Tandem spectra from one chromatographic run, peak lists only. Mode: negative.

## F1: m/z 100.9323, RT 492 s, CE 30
VS, above 50% of base peak: 100.932
W, below 5%: 70.029

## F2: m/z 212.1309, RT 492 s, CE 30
VS, above 50% of base peak: 148.112
S, 20-50%: 92.049	136.043	141.000	146.097	156.011
M, 5-20%: 212.134

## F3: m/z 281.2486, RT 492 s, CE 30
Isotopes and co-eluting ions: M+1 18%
VS, above 50% of base peak: 281.249
W, below 5%: 149.008

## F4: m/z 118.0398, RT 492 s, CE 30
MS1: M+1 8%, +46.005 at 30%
VS, above 50% of base peak: 118.040
S, 20-50%: 91.029

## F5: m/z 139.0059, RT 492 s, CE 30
VS, above 50% of base peak: 96.959
S, 20-50%: 139.006

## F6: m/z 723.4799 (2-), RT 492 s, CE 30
VS, above 50% of base peak: 279.233
M, 5-20%: 152.995	280.236	415.226

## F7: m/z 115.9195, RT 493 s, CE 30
VS, above 50% of base peak: 89.013	115.919
S, 20-50%: 99.924

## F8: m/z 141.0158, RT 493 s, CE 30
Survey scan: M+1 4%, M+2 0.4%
VS, above 50% of base peak: 73.262	107.025	128.297	135.867	137.459

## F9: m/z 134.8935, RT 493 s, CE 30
VS, above 50% of base peak: 134.894
W, below 5%: 80.950	85.878	99.924

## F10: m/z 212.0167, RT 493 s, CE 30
VS, above 50% of base peak: 148.112
S, 20-50%: 92.049	136.043	141.000	146.097	156.011
M, 5-20%: 134.027	212.014

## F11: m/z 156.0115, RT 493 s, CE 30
VS, above 50% of base peak: 156.012
S, 20-50%: 92.049
W, below 5%: 78.972	79.980	83.084

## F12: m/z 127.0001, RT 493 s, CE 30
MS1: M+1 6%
VS, above 50% of base peak: 72.243	72.678	87.737	107.873	117.364

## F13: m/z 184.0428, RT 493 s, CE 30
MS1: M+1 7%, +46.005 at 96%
VS, above 50% of base peak: 184.043
M, 5-20%: 76.969	166.032
W, below 5%: 94.979	157.051	182.028

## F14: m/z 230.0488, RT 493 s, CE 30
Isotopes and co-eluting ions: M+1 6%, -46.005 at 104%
VS, above 50% of base peak: 72.519	93.258	114.727	219.668
S, 20-50%: 74.547	101.218

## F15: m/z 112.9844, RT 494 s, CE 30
VS, above 50% of base peak: 72.326	83.427	102.687

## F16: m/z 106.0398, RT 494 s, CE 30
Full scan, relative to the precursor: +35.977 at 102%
VS, above 50% of base peak: 106.040

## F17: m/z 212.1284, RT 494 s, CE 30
VS, above 50% of base peak: 148.112
S, 20-50%: 92.049	141.001	146.097
M, 5-20%: 136.043	156.011

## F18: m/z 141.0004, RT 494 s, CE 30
VS, above 50% of base peak: 84.833	128.730	133.558

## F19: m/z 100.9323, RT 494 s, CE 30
VS, above 50% of base peak: 100.932
W, below 5%: 74.670

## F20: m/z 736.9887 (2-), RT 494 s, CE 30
VS, above 50% of base peak: 279.233
S, 20-50%: 305.249
M, 5-20%: 152.995	280.237	306.252	415.225
W, below 5%: 441.241

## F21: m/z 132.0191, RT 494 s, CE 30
VS, above 50% of base peak: 77.013	91.029

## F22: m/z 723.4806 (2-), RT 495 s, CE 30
VS, above 50% of base peak: 279.233
M, 5-20%: 152.995	280.236	415.225
W, below 5%: 253.217	416.229

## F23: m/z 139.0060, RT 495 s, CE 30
VS, above 50% of base peak: 96.959
S, 20-50%: 139.006
W, below 5%: 71.179	87.623

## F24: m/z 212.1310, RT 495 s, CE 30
VS, above 50% of base peak: 148.112
S, 20-50%: 92.049	136.043	141.000	146.096
M, 5-20%: 156.011

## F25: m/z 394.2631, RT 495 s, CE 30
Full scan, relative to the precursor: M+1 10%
VS, above 50% of base peak: 78.230	101.952	114.750	120.470	220.715	280.818

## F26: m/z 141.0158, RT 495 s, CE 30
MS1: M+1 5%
VS, above 50% of base peak: 113.809	124.371	129.947	141.018

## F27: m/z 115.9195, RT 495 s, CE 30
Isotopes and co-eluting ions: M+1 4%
VS, above 50% of base peak: 89.013	115.919
M, 5-20%: 87.932	99.925

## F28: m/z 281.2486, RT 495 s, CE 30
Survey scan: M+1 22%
VS, above 50% of base peak: 281.249
W, below 5%: 121.089

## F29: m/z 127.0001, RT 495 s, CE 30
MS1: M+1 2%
VS, above 50% of base peak: 89.546

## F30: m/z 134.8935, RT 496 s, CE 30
VS, above 50% of base peak: 134.894
W, below 5%: 84.078	99.924

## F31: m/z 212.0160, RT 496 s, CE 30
VS, above 50% of base peak: 148.112
S, 20-50%: 92.049	136.043	141.000	146.096	156.011

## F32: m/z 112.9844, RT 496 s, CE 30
VS, above 50% of base peak: 103.388	107.510

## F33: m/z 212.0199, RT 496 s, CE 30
VS, above 50% of base peak: 148.112
S, 20-50%: 92.049	141.000	146.096
M, 5-20%: 136.043	156.011

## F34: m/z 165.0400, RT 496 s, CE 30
VS, above 50% of base peak: 149.009
S, 20-50%: 165.040
W, below 5%: 74.989

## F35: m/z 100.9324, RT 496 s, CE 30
VS, above 50% of base peak: 100.932
W, below 5%: 74.922

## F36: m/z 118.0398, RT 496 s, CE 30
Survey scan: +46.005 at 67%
VS, above 50% of base peak: 91.029	118.039
M, 5-20%: 74.096	100.925

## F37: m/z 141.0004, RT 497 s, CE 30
VS, above 50% of base peak: 80.478	120.187	139.490

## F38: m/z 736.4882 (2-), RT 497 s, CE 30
VS, above 50% of base peak: 279.233
S, 20-50%: 305.249
M, 5-20%: 152.995	280.236	415.226
W, below 5%: 306.253

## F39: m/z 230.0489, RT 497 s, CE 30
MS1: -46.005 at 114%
VS, above 50% of base peak: 217.571
S, 20-50%: 74.904	76.342	97.561	126.185	164.509	197.987

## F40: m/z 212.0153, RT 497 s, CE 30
VS, above 50% of base peak: 148.112
S, 20-50%: 92.049	141.000	146.097
M, 5-20%: 134.027	136.043	156.012	212.013

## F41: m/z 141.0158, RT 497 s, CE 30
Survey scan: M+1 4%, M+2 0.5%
VS, above 50% of base peak: 76.073	79.734	82.529	83.484	103.813	112.048	126.446	127.034

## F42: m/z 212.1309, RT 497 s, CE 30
VS, above 50% of base peak: 148.112
S, 20-50%: 92.049	136.043	141.000	146.096	156.011
M, 5-20%: 134.027

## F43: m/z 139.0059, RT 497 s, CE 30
VS, above 50% of base peak: 96.959
S, 20-50%: 139.006
W, below 5%: 74.873	83.065

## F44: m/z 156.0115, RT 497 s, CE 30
VS, above 50% of base peak: 156.012
S, 20-50%: 92.049
W, below 5%: 78.972	79.980

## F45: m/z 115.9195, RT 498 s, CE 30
VS, above 50% of base peak: 115.920
S, 20-50%: 89.013	99.924
M, 5-20%: 79.925

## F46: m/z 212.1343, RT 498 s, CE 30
VS, above 50% of base peak: 148.112
S, 20-50%: 92.049	136.043	141.000	146.096
M, 5-20%: 134.027	156.011

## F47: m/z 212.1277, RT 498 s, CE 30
VS, above 50% of base peak: 148.112
S, 20-50%: 92.049	136.043	141.000	146.096	156.012

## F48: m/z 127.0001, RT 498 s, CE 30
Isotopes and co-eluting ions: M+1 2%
VS, above 50% of base peak: 104.041

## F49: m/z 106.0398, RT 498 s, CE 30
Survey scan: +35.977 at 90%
VS, above 50% of base peak: 106.040
W, below 5%: 71.055	72.887	90.009

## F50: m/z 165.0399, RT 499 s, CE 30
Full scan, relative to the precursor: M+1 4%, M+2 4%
VS, above 50% of base peak: 149.009
S, 20-50%: 165.040

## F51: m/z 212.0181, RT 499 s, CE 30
VS, above 50% of base peak: 148.112
S, 20-50%: 92.049	136.043	141.001	146.096
M, 5-20%: 156.012	212.014

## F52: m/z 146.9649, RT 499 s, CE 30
VS, above 50% of base peak: 71.084	73.216	126.604	142.936

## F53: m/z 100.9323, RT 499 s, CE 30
VS, above 50% of base peak: 99.925	100.932

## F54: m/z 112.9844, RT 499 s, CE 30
VS, above 50% of base peak: 75.486	89.803

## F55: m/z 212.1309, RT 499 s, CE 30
VS, above 50% of base peak: 148.112
S, 20-50%: 92.049	136.043	141.001	146.096	156.012

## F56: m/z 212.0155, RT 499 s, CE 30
VS, above 50% of base peak: 148.112
S, 20-50%: 92.049	141.000	146.097
M, 5-20%: 136.043	156.011	212.012

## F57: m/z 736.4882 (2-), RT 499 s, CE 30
VS, above 50% of base peak: 279.233
S, 20-50%: 305.249
M, 5-20%: 152.995	280.237	415.226

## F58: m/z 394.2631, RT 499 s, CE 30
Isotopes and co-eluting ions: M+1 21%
VS, above 50% of base peak: 216.970
S, 20-50%: 128.115	145.161	208.989	296.370	380.750

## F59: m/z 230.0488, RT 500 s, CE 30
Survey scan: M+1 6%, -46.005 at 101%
VS, above 50% of base peak: 76.085	84.748	105.442	184.043	220.715

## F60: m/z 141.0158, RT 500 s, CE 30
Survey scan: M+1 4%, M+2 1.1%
VS, above 50% of base peak: 125.345	135.021

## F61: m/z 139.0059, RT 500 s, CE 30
VS, above 50% of base peak: 96.959
S, 20-50%: 139.006
W, below 5%: 75.124	76.756	78.478	100.686	105.093	132.269

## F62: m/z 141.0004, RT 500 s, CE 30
VS, above 50% of base peak: 76.405	88.672	99.005

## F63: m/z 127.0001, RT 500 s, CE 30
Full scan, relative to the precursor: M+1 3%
VS, above 50% of base peak: 84.989	85.956	88.911

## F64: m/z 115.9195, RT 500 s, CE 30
VS, above 50% of base peak: 115.920
S, 20-50%: 89.013
M, 5-20%: 70.909	79.049	88.103	99.925

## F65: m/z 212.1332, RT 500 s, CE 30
VS, above 50% of base peak: 148.112
S, 20-50%: 92.049	136.043	141.000	146.097	156.012

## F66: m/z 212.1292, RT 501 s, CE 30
VS, above 50% of base peak: 148.112
S, 20-50%: 92.049	141.000	146.097
M, 5-20%: 136.042	156.012

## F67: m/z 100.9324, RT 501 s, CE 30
VS, above 50% of base peak: 99.925	100.932
W, below 5%: 101.059

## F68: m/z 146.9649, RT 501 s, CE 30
VS, above 50% of base peak: 77.174	94.224

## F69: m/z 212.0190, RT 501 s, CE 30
VS, above 50% of base peak: 148.112
S, 20-50%: 92.049	136.043	141.001	146.096
M, 5-20%: 156.012

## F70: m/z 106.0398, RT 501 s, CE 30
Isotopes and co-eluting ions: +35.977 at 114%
VS, above 50% of base peak: 106.040
W, below 5%: 75.928	81.144

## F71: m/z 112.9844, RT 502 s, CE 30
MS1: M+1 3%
VS, above 50% of base peak: 80.698

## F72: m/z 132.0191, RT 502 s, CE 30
VS, above 50% of base peak: 77.013	91.028
S, 20-50%: 119.850

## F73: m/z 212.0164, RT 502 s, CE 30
VS, above 50% of base peak: 148.112
S, 20-50%: 92.049	136.043	141.001	146.097	156.011
M, 5-20%: 134.027	212.013

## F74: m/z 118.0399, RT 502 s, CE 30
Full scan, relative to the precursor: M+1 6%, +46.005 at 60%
VS, above 50% of base peak: 118.040
S, 20-50%: 91.029

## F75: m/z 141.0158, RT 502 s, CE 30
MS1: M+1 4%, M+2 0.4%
VS, above 50% of base peak: 71.030	83.598

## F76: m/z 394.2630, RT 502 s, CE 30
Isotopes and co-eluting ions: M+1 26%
VS, above 50% of base peak: 218.749	218.770
S, 20-50%: 184.994

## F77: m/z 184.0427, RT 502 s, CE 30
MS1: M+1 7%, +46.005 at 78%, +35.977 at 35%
VS, above 50% of base peak: 184.043
M, 5-20%: 76.969	166.032
W, below 5%: 94.979	119.992	157.051	164.015	182.027

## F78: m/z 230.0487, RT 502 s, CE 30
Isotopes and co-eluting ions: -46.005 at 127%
VS, above 50% of base peak: 192.824	220.719
S, 20-50%: 194.565

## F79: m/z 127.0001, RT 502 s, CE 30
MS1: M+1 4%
VS, above 50% of base peak: 93.517	109.420	111.414

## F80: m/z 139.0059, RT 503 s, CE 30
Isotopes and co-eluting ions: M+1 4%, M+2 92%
VS, above 50% of base peak: 96.959
S, 20-50%: 139.006

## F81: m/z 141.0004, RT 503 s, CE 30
VS, above 50% of base peak: 73.904

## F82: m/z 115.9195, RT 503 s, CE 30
VS, above 50% of base peak: 89.013	115.920
M, 5-20%: 70.937	99.924	100.926

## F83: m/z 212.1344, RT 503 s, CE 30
VS, above 50% of base peak: 148.112
S, 20-50%: 92.049	136.043	141.000	146.096	156.012

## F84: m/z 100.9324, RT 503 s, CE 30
VS, above 50% of base peak: 100.932
W, below 5%: 89.114

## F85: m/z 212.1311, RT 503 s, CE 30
VS, above 50% of base peak: 148.112
S, 20-50%: 92.049	141.000	146.096
M, 5-20%: 136.043	156.012	212.135

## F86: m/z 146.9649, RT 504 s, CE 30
VS, above 50% of base peak: 76.045	81.994	89.930	100.116	101.952	105.029	106.133	108.947	109.969	119.161

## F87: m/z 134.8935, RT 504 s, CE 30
VS, above 50% of base peak: 134.894
W, below 5%: 82.524	99.925	113.560	115.323

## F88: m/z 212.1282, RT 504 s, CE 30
VS, above 50% of base peak: 148.112
S, 20-50%: 92.049	136.043	141.000	146.096	156.012

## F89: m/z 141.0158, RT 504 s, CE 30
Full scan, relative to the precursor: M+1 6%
VS, above 50% of base peak: 74.966	141.019

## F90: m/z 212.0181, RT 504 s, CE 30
VS, above 50% of base peak: 148.112
S, 20-50%: 92.049	136.043	141.000	146.097	156.012

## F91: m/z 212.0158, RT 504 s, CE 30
VS, above 50% of base peak: 148.112
S, 20-50%: 92.049	136.043	141.000	146.097	156.012
M, 5-20%: 212.015

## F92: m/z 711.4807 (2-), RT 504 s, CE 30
VS, above 50% of base peak: 253.217	279.233	281.249
M, 5-20%: 78.958	152.995	254.220	280.237	282.252	389.209	415.226

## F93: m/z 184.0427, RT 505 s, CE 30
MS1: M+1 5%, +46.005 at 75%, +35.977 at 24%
VS, above 50% of base peak: 184.043
M, 5-20%: 76.969	166.032
W, below 5%: 78.984	87.890	94.979	157.051	182.027

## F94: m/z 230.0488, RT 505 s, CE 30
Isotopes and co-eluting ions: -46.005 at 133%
VS, above 50% of base peak: 70.185	70.391	184.043	204.476	218.447	220.224

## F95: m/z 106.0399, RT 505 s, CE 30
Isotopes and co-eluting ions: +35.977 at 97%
VS, above 50% of base peak: 106.040
W, below 5%: 75.490	79.029	104.371

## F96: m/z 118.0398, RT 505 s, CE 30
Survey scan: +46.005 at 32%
VS, above 50% of base peak: 91.029	118.040
M, 5-20%: 79.033	100.925	111.937

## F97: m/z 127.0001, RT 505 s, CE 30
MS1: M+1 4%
VS, above 50% of base peak: 71.985	101.649

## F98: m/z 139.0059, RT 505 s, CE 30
VS, above 50% of base peak: 96.959
S, 20-50%: 139.006

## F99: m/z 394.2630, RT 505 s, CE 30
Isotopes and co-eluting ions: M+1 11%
VS, above 50% of base peak: 74.663	80.193	99.338	139.729	164.283	304.246

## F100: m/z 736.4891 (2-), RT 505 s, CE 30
VS, above 50% of base peak: 279.233
S, 20-50%: 152.995	281.249	303.233
M, 5-20%: 280.236	282.252	304.236	305.249	415.226
W, below 5%: 78.958

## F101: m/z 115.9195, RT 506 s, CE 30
VS, above 50% of base peak: 89.013	115.920
M, 5-20%: 80.492	98.199	98.432

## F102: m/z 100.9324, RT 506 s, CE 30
VS, above 50% of base peak: 99.925	100.932

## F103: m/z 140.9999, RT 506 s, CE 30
VS, above 50% of base peak: 71.078	83.898	86.034	87.026	88.928	95.964	98.055	104.138	119.136	128.864

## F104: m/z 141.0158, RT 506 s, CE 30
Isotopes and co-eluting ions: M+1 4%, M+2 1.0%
VS, above 50% of base peak: 141.019
S, 20-50%: 85.436	99.397	111.216	121.661
M, 5-20%: 78.952	82.930

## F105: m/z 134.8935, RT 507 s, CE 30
VS, above 50% of base peak: 134.894
W, below 5%: 99.925

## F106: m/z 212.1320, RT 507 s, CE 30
VS, above 50% of base peak: 146.096	148.112
S, 20-50%: 92.049	136.043	141.000	156.011
M, 5-20%: 134.027	212.135

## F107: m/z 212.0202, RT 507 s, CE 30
VS, above 50% of base peak: 148.112
S, 20-50%: 92.049	136.043	141.000	146.096	156.011

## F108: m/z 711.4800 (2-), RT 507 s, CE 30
VS, above 50% of base peak: 253.217	279.233	281.249
M, 5-20%: 152.995	280.236	389.209	415.226
W, below 5%: 78.958	254.221	417.241

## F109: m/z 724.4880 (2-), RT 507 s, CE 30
VS, above 50% of base peak: 279.233
S, 20-50%: 281.249
M, 5-20%: 152.995	280.237	415.226
W, below 5%: 282.251

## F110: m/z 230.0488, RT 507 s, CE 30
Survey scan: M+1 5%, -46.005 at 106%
VS, above 50% of base peak: 77.905	78.666	78.923	184.043	220.734

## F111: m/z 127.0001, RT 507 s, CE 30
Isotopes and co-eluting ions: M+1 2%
VS, above 50% of base peak: 70.982	101.039	106.856

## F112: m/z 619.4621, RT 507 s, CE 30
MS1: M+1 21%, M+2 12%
VS, above 50% of base peak: 559.440
M, 5-20%: 102.912	311.716	413.498	424.907

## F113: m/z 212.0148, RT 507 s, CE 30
VS, above 50% of base peak: 148.112
S, 20-50%: 92.049	141.000	146.097	156.012
M, 5-20%: 134.027	136.043	212.016

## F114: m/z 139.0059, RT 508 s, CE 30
VS, above 50% of base peak: 96.959
S, 20-50%: 139.006
W, below 5%: 114.743	136.141

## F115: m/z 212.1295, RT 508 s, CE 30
VS, above 50% of base peak: 148.112
S, 20-50%: 92.049	136.043	141.000	146.096
M, 5-20%: 134.027	156.011

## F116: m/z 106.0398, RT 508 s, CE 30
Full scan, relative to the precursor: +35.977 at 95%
VS, above 50% of base peak: 106.040
W, below 5%: 70.028	74.931	76.954	82.054	90.985	96.132	99.922	104.060

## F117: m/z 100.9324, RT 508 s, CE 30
VS, above 50% of base peak: 100.932
W, below 5%: 71.653	75.607	77.508

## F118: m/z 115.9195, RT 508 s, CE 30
VS, above 50% of base peak: 89.013	115.919
M, 5-20%: 89.918	99.924

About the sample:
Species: Homo sapiens
Instrument: Thermo Q Exactive HF hybrid Orbitrap
Mass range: lowmz
Method: reversed phase C18, negative mode
Time: 6 days
Genotype: HADHA mutant
Material: iPSC-derived cardiomyocytes
Treatment: fatty acid supplementation
Study: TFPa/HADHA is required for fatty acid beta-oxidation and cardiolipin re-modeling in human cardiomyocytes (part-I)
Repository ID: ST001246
